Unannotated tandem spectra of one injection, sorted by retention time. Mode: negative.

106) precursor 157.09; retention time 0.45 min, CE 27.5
70.88|1, 109.09|1, 110.98|1, 112.19|4, 113.00|8, 114.08|2, 117.02|1, 124.94|2, 127.02|1, 129.16|1, 138.01|1, 139.01|5, 140.25|2, 156.98|100.

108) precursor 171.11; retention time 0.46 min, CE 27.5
81.18|1, 83.05|1, 97.00|1, 98.81|1, 101.06|1, 106.06|1, 109.01|2, 113.07|2, 122.87|1, 124.95|4, 125.95|6, 127.04|11, 128.05|1, 138.85|1, 140.09|1, 141.11|2, 143.16|2, 150.16|3, 153.06|16, 154.04|4, 170.99|100.

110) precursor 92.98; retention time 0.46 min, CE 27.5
92.88|100.

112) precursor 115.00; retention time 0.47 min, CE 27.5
70.97|2, 96.86|2, 115.03|100.

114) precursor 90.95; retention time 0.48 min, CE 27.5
58.99|6, 71.02|7, 89.01|3, 90.90|100.

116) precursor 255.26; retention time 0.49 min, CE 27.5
139.80|3, 153.18|4, 199.15|5, 206.99|4, 211.14|7, 214.24|4, 223.94|3, 224.83|2, 227.06|9, 236.39|14, 237.01|100, 238.03|25, 241.07|4, 255.32|54.

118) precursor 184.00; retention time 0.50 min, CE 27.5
56.94|7, 73.04|3, 85.03|3, 86.92|3, 88.98|62, 93.24|4, 97.03|4, 100.78|15, 109.05|3, 112.98|6, 114.26|12, 124.91|3, 135.17|3, 137.05|6, 139.09|100, 140.96|11, 151.03|2, 153.02|12, 155.18|3, 165.02|48, 166.19|12, 183.87|17.

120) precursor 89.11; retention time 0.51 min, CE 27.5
88.86|100.

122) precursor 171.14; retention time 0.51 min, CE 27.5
75.49|2, 99.04|2, 112.96|2, 125.29|9, 126.86|54, 128.31|3, 139.24|1, 139.97|2, 140.87|1, 152.02|4, 153.07|26, 154.10|5, 171.03|100.

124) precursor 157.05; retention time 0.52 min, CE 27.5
95.01|1, 97.10|1, 111.15|4, 111.99|1, 113.01|14, 114.15|1, 126.05|1, 128.03|1, 139.04|6, 157.07|100.

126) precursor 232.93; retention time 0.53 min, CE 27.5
144.94|100, 170.98|16, 214.91|5.

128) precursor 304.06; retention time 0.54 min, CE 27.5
112.96|4, 146.09|13, 156.94|37, 241.35|3, 242.16|10, 285.15|17, 285.97|100.

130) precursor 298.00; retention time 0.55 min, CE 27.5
157.00|29, 235.99|20, 279.92|100.

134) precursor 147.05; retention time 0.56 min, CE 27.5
101.98|2, 129.07|100, 146.90|6.

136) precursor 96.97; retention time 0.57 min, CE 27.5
78.96|1, 96.98|100.

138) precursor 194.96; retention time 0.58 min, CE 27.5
96.91|5, 176.99|100.

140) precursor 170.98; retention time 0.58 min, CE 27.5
78.80|100, 127.02|7, 152.98|3, 170.92|6.

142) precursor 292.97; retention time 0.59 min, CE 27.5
195.00|100.

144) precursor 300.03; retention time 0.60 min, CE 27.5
96.97|38, 184.05|5, 198.89|100, 200.91|3, 263.97|5, 281.98|93.

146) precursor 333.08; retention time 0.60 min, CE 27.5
153.00|100, 153.93|2, 171.06|2, 241.00|60, 242.03|3.

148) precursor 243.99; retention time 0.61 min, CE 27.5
96.89|100, 146.02|39, 167.99|5, 179.79|3, 181.15|20, 181.89|80, 197.85|3, 198.66|9, 199.58|70.

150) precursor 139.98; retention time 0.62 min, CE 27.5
78.99|100, 139.90|42.

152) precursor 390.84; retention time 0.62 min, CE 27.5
195.04|100, 333.05|5.

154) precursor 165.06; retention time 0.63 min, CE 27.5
74.97|7, 84.93|3, 98.98|2, 123.90|14, 128.91|37, 146.00|13, 146.90|100, 164.93|8.

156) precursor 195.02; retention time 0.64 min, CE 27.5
98.93|5, 128.93|100, 158.88|14, 176.94|29.

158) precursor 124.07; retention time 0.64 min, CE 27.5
124.04|100.

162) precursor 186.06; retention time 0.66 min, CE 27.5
91.00|16, 92.00|29, 93.12|13, 104.00|11, 112.97|10, 116.04|14, 116.92|11, 118.05|16, 121.91|15, 122.96|19, 123.92|32, 125.03|10, 126.84|10, 129.99|9, 140.89|50, 146.06|15, 147.06|40, 148.03|55, 155.07|13, 165.97|28, 166.96|100, 167.95|62.

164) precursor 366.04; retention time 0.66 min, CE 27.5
112.89|3, 118.92|4, 142.97|6, 160.98|3, 178.91|100, 180.02|4, 184.08|3, 185.06|19, 186.05|23, 214.12|5, 245.94|5, 271.04|5, 275.10|7, 276.09|11, 280.99|8, 281.90|5, 303.51|8, 306.03|6, 309.06|5, 310.84|9, 320.89|9, 347.11|4.

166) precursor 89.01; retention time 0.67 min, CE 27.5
58.96|6, 70.97|9, 88.96|100.

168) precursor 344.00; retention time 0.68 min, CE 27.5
164.15|100.

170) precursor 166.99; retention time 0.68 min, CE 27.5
122.85|1, 123.85|37, 166.96|100.

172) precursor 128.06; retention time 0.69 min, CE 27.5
128.07|100.

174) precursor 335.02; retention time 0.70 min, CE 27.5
166.92|100.

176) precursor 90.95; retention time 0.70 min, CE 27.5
59.06|2, 71.10|3, 89.00|3, 91.03|100.

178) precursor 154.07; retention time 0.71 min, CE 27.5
93.04|1, 108.00|1, 108.96|2, 110.07|2, 118.05|1, 135.95|19, 137.01|19, 153.93|100.

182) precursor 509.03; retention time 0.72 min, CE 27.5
167.11|100.

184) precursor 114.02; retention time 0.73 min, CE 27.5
112.85|1, 114.12|100.

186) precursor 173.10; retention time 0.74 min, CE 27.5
130.99|100, 155.90|9.

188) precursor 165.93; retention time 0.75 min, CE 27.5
80.97|1, 102.00|2, 106.86|7, 123.86|23, 149.06|1, 166.03|100.

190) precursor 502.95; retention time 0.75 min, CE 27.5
161.04|4, 179.04|19, 221.12|23, 262.92|16, 280.36|7, 281.00|23, 323.14|4, 341.03|18, 400.99|2, 425.02|100, 443.13|4, 466.98|5, 484.19|6, 485.03|77.

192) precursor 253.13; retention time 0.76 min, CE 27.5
85.00|2, 87.03|5, 88.90|23, 91.04|13, 100.93|35, 113.06|26, 118.89|34, 125.05|4, 131.01|14, 143.03|39, 149.01|6, 150.95|13, 161.00|49, 179.02|100.

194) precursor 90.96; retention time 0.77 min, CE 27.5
58.94|3, 71.07|3, 89.06|2, 91.06|100.

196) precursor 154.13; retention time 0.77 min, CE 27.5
93.07|2, 108.03|1, 108.91|4, 110.02|3, 117.99|1, 135.96|29, 136.98|28, 138.00|2, 153.95|100.

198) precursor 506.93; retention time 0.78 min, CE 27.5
253.00|100.

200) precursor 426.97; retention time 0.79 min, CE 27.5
131.05|4, 173.14|100.

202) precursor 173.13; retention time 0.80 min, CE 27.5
129.03|3, 131.02|100, 154.98|6, 156.04|3, 173.03|21.

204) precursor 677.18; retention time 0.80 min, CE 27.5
221.00|4, 281.01|3, 323.02|4, 340.91|44, 383.24|3, 424.29|2, 424.89|13, 485.07|2, 502.99|100.

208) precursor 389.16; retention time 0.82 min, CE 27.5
122.06|2, 165.03|49, 285.09|33, 328.06|16, 328.98|2, 372.05|100.

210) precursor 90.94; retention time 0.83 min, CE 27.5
58.94|5, 70.96|8, 88.99|4, 90.90|100.

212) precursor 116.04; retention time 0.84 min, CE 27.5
115.96|100.

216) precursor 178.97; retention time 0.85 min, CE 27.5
135.88|34, 137.02|2, 151.00|3, 160.89|2, 178.92|100.

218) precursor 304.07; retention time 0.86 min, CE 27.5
148.99|5, 178.07|3, 180.09|2, 222.13|6, 224.02|100, 225.04|10, 260.00|3.

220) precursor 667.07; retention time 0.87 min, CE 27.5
221.09|5, 280.92|4, 323.09|10, 324.15|4, 340.92|68, 342.03|27, 383.14|2, 424.75|19, 425.75|9, 503.03|100, 504.08|67, 545.22|5, 546.18|7, 587.00|6, 588.05|10, 604.94|13, 605.90|14, 647.95|2.

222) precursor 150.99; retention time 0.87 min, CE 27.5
107.89|4, 150.96|100.

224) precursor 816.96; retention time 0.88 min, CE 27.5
323.19|5, 341.01|12, 424.88|5, 502.96|36, 545.22|9, 587.00|13, 604.93|20, 664.97|100.

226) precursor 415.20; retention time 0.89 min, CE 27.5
130.89|4, 143.08|15, 148.84|2, 161.04|20, 178.98|100, 185.05|5, 219.09|3, 221.01|30, 233.10|3, 235.12|14, 244.48|3, 250.59|3, 253.04|29, 261.99|52, 263.01|9, 280.93|6, 323.04|7, 340.93|8.

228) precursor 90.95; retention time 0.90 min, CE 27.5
58.99|7, 71.01|9, 88.94|3, 90.86|100.

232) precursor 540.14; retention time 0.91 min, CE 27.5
158.94|3, 210.93|4, 272.92|34, 274.06|2, 328.02|100, 329.10|9, 346.07|68, 347.06|3, 408.02|72, 409.06|10, 424.15|2, 426.04|81, 427.07|9, 442.18|8.

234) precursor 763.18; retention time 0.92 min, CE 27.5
221.11|7, 280.94|4, 323.25|12, 340.87|53, 341.87|4, 346.19|100, 347.13|8, 383.09|38, 424.71|12, 442.68|9, 503.09|34, 545.17|69, 586.38|3, 587.05|23, 601.02|9, 602.27|3, 604.66|4, 665.17|27, 703.20|10, 745.32|28.

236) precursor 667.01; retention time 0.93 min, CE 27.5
221.06|4, 323.12|6, 324.19|3, 340.95|58, 342.00|18, 383.12|12, 384.14|5, 424.83|12, 425.97|7, 442.95|11, 443.97|6, 485.11|11, 503.03|100, 504.04|54, 545.20|5, 546.24|4, 586.98|8, 588.15|10, 604.96|10, 606.10|6, 647.06|4, 648.10|4.

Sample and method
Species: Rattus norvegicus
MS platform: Thermo Q Exactive Orbitrap
Method: negative mode, reversed phase C18-PFP
Material: brain tissue
Sample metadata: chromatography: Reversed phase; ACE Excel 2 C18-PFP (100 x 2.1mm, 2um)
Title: Cocaine administration and withdrawal
